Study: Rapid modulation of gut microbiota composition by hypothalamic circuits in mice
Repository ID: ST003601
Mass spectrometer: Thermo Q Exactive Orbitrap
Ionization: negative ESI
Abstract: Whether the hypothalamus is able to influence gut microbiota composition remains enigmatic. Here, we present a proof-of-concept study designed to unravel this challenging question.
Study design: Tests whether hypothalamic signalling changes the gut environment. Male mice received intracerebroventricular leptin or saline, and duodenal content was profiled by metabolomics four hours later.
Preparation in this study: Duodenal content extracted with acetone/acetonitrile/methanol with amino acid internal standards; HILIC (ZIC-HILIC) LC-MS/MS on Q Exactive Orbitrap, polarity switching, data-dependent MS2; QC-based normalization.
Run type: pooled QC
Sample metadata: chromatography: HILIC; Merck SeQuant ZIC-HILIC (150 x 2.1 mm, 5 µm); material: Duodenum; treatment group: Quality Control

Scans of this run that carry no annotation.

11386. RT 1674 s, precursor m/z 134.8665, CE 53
62.9070 / 8.94 | 65.0145 / 15.10 |
92.0261 / 46.26 | 134.8669 / 100.00

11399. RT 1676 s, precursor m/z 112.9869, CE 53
68.9959 / 100.00

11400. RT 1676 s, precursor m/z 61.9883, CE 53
61.9884 / 100.00

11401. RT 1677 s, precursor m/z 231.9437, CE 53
61.9883 / 100.00 | 99.9268 / 10.03

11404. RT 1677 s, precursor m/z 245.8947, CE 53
61.9884 / 100.00

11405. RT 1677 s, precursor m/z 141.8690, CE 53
52.6618 / 77.44 | 53.8204 / 65.97 |
60.6722 / 79.79 | 112.7852 / 100.00 |
141.8693 / 95.70

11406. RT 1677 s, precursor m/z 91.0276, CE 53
54.8889 / 100.00 | 79.1882 / 98.97

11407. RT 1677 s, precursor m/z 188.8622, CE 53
61.9884 / 100.00 | 62.9855 / 8.24 |
101.9397 / 5.36 | 124.8925 / 24.45 |
142.8700 / 21.28 | 160.8806 / 11.93 |
165.8300 / 5.99 | 188.8621 / 7.62

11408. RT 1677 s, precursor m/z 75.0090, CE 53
54.2567 / 9.09 | 75.0090 / 100.00

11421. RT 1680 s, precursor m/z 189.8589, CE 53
61.9884 / 100.00 | 143.8665 / 63.72 |
161.8771 / 40.53 | 189.8591 / 6.59

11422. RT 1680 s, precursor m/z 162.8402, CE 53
61.9883 / 40.33 | 106.0757 / 1.66 |
162.8405 / 100.00

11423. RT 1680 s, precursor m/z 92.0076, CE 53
50.0162 / 100.00 | 53.1755 / 93.90 |
64.4614 / 98.44 | 64.5218 / 94.68 |
68.0573 / 87.11

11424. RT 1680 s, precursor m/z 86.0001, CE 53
58.1332 / 5.91 | 70.2054 / 6.23 |
70.2884 / 6.34 | 75.6981 / 6.55 |
86.0002 / 100.00

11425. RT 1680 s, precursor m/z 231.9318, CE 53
61.9883 / 100.00 | 99.9267 / 12.37

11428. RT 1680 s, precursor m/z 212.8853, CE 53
59.3983 / 7.26 | 61.7605 / 7.45 |
61.9883 / 86.96 | 74.5316 / 7.32 |
120.9004 / 100.00 | 184.9034 / 18.20

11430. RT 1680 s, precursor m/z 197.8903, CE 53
61.9883 / 100.00 | 68.9958 / 12.98 |
91.9896 / 10.52 | 117.9261 / 6.71 |
141.9136 / 9.60 | 162.8406 / 9.36

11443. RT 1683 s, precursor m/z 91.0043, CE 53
52.6198 / 89.16 | 55.3654 / 94.04 |
88.8080 / 100.00

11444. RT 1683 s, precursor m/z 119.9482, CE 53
61.9884 / 100.00

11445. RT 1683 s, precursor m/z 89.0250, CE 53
52.8230 / 4.47 | 80.4960 / 4.38 |
89.0251 / 100.00

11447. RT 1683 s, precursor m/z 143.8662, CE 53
53.1473 / 84.81 | 57.6752 / 85.40 |
74.9972 / 86.77 | 93.1370 / 90.43 |
93.6257 / 93.55 | 97.4053 / 85.74 |
112.5548 / 100.00 | 139.4024 / 93.07 |
141.7242 / 98.14

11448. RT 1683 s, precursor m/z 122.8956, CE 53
55.9188 / 53.42 | 56.7207 / 56.69 |
62.1380 / 68.21 | 71.6725 / 63.18 |
76.9703 / 64.94 | 77.5193 / 53.08 |
89.5943 / 52.34 | 91.9899 / 100.00 |
100.5486 / 72.51

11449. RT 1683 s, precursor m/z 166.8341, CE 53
51.2442 / 16.06 | 68.5965 / 21.77 |
68.9959 / 100.00 | 76.2195 / 19.19 |
84.3390 / 24.67 | 90.5785 / 22.44 |
91.9923 / 26.15 | 97.1898 / 20.31 |
140.5845 / 23.91 | 166.8349 / 67.43

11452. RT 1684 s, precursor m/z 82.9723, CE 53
63.2366 / 100.00

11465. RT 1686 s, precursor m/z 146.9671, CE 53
61.9883 / 100.00

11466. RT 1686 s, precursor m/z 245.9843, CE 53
61.9883 / 100.00

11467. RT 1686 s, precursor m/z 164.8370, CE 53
56.0045 / 5.79 | 61.9885 / 7.47 |
91.9892 / 9.08 | 91.9939 / 5.58 |
96.9611 / 5.78 | 114.1549 / 5.48 |
133.0717 / 5.87 | 164.8376 / 100.00

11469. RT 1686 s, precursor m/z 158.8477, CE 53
68.0807 / 21.92 | 68.9960 / 32.96 |
91.9901 / 27.88 | 104.9375 / 25.05 |
158.8486 / 100.00

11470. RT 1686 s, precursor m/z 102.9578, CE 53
57.9351 / 36.16 | 59.0140 / 37.60 |
61.9886 / 100.00 | 67.9418 / 31.45 |
91.9895 / 41.50

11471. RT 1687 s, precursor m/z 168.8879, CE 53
61.9883 / 100.00 | 78.9595 / 27.20 |
114.9897 / 28.74 | 122.8959 / 84.72

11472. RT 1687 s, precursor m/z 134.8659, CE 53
65.0145 / 18.15 | 92.0261 / 31.08 |
134.8667 / 100.00
